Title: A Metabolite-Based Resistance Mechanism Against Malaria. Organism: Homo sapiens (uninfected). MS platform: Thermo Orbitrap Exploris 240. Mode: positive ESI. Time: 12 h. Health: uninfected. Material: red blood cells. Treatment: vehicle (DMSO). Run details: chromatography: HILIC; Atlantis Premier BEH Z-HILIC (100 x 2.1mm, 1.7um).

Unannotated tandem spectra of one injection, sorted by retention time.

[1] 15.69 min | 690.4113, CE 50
90.9061; 56,
94.4240; 54,
110.0715; 100,
565.2878; 57

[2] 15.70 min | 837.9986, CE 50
110.0714; 100,
156.0850; 48,
545.5220; 56,
658.2646; 68

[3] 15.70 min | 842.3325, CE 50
650.8218; 91,
820.9301; 100

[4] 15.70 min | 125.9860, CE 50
84.9598; 34,
90.9862; 27,
108.0445; 100

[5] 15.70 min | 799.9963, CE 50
960.2725; 77,
4365.4263; 100

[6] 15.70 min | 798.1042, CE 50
582.3055; 100

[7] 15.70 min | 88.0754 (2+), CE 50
43.0178; 23,
70.0649; 52,
72.5038; 10,
77.7763; 9,
88.0756; 100

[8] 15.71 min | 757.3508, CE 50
467.1902; 76,
496.2653; 50,
654.3554; 100,
655.3494; 52,
693.3869; 57,
699.3959; 47,
712.9077; 50

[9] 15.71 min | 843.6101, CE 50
525.6041; 53,
553.3121; 69,
654.3560; 100,
713.4064; 61,
767.4446; 92,
831.8782; 61

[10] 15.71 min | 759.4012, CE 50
621.3336; 59,
757.0286; 100

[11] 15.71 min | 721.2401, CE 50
482.4891; 100,
654.3552; 100

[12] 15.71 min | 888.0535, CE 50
491.8730; 100

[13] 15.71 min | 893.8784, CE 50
440.8964; 58,
654.3718; 78,
722.7044; 64,
767.4538; 100,
841.4354; 89

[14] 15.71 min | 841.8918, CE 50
400.1604; 38,
423.1992; 28,
467.1870; 43,
524.2415; 32,
528.2477; 26,
538.2262; 38,
553.3062; 48,
554.2803; 30,
566.2993; 29,
654.3624; 90,
655.3581; 37,
749.4373; 51,
750.4362; 42,
767.4401; 100,
768.4446; 48,
772.4296; 35,
795.4217; 38,
820.4591; 32

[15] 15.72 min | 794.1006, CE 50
84.0807; 71,
110.0711; 100,
115.0414; 61,
424.7109; 68

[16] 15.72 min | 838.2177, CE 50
106.8880; 30,
110.0714; 100,
120.0814; 43,
122.1529; 28,
129.1011; 39,
324.3267; 30,
443.1168; 31

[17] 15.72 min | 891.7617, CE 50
436.2284; 77,
550.4195; 77,
553.3102; 84,
654.3575; 100,
693.3779; 68,
767.4466; 97,
778.4035; 63,
864.4591; 86

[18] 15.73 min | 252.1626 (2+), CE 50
84.0442; 8,
84.0806; 100,
100.0758; 22,
117.1022; 27,
126.4438; 9,
129.1024; 13,
142.7708; 7,
169.0970; 13,
170.8294; 8,
228.4375; 9,
300.0431; 8

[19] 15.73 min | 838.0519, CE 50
110.0712; 100,
129.1018; 45,
228.4291; 74,
586.3877; 44

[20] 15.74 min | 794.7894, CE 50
86.0963; 50,
97.2959; 53,
110.0715; 100,
143.3731; 54,
170.9786; 57,
208.3892; 46,
228.4260; 79,
229.3966; 44

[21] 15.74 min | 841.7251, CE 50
400.1588; 24,
445.2047; 34,
467.1881; 38,
524.2483; 30,
538.2241; 23,
553.3127; 39,
637.3348; 37,
652.3400; 22,
654.3586; 100,
655.3644; 42,
656.3716; 24,
726.3810; 26,
749.4457; 40,
750.4446; 22,
767.4425; 84,
768.4439; 45,
772.4201; 23,
820.4784; 44

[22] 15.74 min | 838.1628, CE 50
110.0706; 100,
120.0814; 22,
129.1033; 29,
323.9375; 23,
376.0388; 23

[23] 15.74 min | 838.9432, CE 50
110.0713; 100,
120.0809; 52,
129.1027; 80,
180.0391; 34,
232.9562; 30,
427.1056; 28

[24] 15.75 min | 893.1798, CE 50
467.1857; 57,
490.0004; 48,
553.3200; 63,
654.3547; 97,
655.3740; 66,
767.4410; 100,
768.4479; 67

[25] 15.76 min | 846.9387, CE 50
497.0522; 73,
767.4349; 100,
801.4212; 89

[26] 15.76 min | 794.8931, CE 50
84.0810; 60,
110.0713; 100,
432.0664; 50,
436.8021; 52,
766.8734; 57,
782.5998; 57

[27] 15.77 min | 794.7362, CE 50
107.5946; 73,
110.0711; 100,
115.0877; 84,
135.0930; 84,
146.4967; 79,
190.7137; 91,
228.4313; 92

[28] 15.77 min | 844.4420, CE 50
445.1373; 84,
623.3265; 85,
767.4351; 100

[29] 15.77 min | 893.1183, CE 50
654.3638; 100,
767.4415; 70

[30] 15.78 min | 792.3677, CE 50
84.4499; 68,
96.5703; 75,
110.0712; 100,
308.8965; 68,
372.9886; 68

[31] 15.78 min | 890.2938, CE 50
467.1871; 26,
538.2250; 28,
553.3098; 49,
554.2874; 33,
637.3281; 31,
654.3549; 85,
655.3586; 28,
693.3832; 25,
749.4418; 43,
750.4414; 23,
767.4417; 100,
768.4382; 23,
772.4232; 45,
772.9291; 23,
813.4187; 34,
820.4846; 44,
866.5085; 40,
867.5015; 28

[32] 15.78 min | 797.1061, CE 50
467.1895; 49,
524.2446; 37,
538.2220; 37,
546.2606; 27,
553.3098; 60,
636.8444; 39,
637.3396; 32,
654.3531; 100,
655.3619; 49,
693.3866; 42,
713.4040; 26,
749.4404; 34,
767.4395; 94,
768.4496; 57,
772.4289; 40,
772.9297; 31,
791.4210; 32,
794.7310; 28

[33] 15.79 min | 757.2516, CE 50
448.2212; 26,
467.1907; 35,
528.0453; 29,
621.3448; 44,
637.3401; 34,
654.3585; 100

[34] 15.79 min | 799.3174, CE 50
553.3151; 68,
654.3637; 100,
767.4393; 69

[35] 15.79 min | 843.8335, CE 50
402.6537; 34,
523.1073; 34,
654.3583; 100,
767.4441; 67

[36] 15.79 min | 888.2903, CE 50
110.0707; 100,
120.0813; 26,
129.1020; 29,
385.7409; 20,
585.5405; 23

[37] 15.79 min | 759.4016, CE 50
432.5952; 100

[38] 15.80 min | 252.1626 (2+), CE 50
56.0495; 5,
58.0650; 9,
60.0808; 5,
67.0542; 6,
84.0444; 10,
84.0806; 100,
85.0648; 5,
100.0756; 25,
117.1022; 29,
129.1015; 10,
130.0862; 6,
133.6151; 7,
169.0972; 13,
183.1495; 6,
228.1710; 8,
243.1591; 5,
252.1636; 9,
375.2215; 15

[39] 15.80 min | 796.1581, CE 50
469.4709; 87,
479.2787; 100,
486.8349; 90,
503.7153; 75,
505.9490; 74,
564.7268; 90,
598.9967; 83,
624.6921; 84,
670.1166; 83,
706.4740; 94,
709.2914; 89,
739.4685; 91

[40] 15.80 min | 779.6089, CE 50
411.4178; 87,
413.1806; 83,
434.0066; 100,
438.4738; 76,
457.5790; 78,
479.1797; 80,
502.7439; 83,
505.4445; 85,
540.4783; 84,
609.6124; 90,
623.2530; 78,
634.1595; 88,
642.8602; 81,
657.4630; 85,
661.3908; 80

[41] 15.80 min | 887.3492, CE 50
406.5363; 87,
431.3182; 97,
453.2811; 100,
458.0038; 73,
466.5148; 85,
473.2303; 77,
480.2805; 81,
520.7768; 82,
565.2587; 87,
603.5405; 83,
620.0137; 76,
662.2519; 86,
666.5041; 87,
670.5562; 85,
699.7204; 99,
735.1208; 84,
754.2946; 86,
833.9760; 81

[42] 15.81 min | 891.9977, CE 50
654.3577; 100,
767.4184; 90,
810.7557; 86

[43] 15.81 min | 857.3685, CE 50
786.0742; 83,
854.0172; 100

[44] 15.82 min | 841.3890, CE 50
400.1605; 21,
445.2073; 22,
467.1902; 36,
524.2470; 26,
538.2288; 26,
553.3080; 46,
637.3312; 30,
654.3574; 100,
655.3642; 28,
656.3717; 30,
728.9080; 19,
749.4449; 26,
750.4218; 20,
767.4427; 83,
768.4492; 40,
772.9297; 29,
795.4130; 21,
820.4792; 27

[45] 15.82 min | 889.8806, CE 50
417.2154; 29,
441.1967; 37,
528.2463; 32,
538.2219; 27,
563.2894; 30,
654.3647; 100,
767.4517; 83,
768.4472; 42,
772.4249; 42,
813.4272; 37,
827.4229; 28,
866.5079; 44

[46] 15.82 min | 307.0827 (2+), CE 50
69.4702; 7,
76.0212; 12,
76.0392; 9,
84.0442; 100,
94.3199; 7,
109.9128; 8,
119.4726; 8,
120.9032; 7,
130.0501; 38,
150.1192; 7,
155.0848; 8,
177.0323; 19,
179.0497; 13,
197.4521; 9,
231.0431; 16,
235.0199; 10

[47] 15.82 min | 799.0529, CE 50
637.3317; 87,
767.4418; 90,
772.9272; 100

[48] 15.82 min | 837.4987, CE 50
102.0303; 20,
110.0715; 100,
120.0808; 26,
175.2144; 23

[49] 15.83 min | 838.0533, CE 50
110.0711; 100,
111.0756; 30,
163.0847; 34,
456.1167; 30

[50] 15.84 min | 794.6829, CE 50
96.0807; 49,
110.0710; 100,
125.8463; 52,
410.1439; 56,
692.3735; 65

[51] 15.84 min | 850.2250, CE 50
1070.6086; 83,
1143.9867; 86,
2805.0002; 100

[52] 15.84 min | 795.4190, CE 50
84.0810; 45,
86.0963; 27,
110.0714; 100,
119.9161; 32,
675.0737; 28

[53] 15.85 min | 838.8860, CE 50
110.0712; 100,
120.0808; 47,
198.1259; 16,
341.3783; 20

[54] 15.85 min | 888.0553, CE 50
100.6628; 24,
110.0715; 100,
120.0807; 40,
122.6191; 24,
182.2871; 27,
182.5848; 27,
219.5028; 25,
228.4185; 41,
308.4922; 25,
688.1982; 29

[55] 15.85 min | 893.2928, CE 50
553.3060; 75,
637.3227; 61,
654.3598; 96,
767.4522; 100,
775.6563; 78,
890.8806; 71

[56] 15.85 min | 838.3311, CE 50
110.0714; 100,
120.0808; 76,
129.1017; 54,
228.4359; 44,
356.5910; 31

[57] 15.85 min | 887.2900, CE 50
110.0714; 100,
120.0810; 58,
129.1021; 52,
385.8961; 32

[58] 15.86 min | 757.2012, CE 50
467.1857; 35,
637.3187; 34,
654.3590; 100,
655.3682; 35,
672.1120; 32,
706.3823; 32

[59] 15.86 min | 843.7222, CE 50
647.3541; 67,
654.3582; 100,
767.4492; 92

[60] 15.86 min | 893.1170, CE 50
523.9856; 73,
601.9964; 85,
654.3601; 96,
767.4518; 100,
816.3671; 85
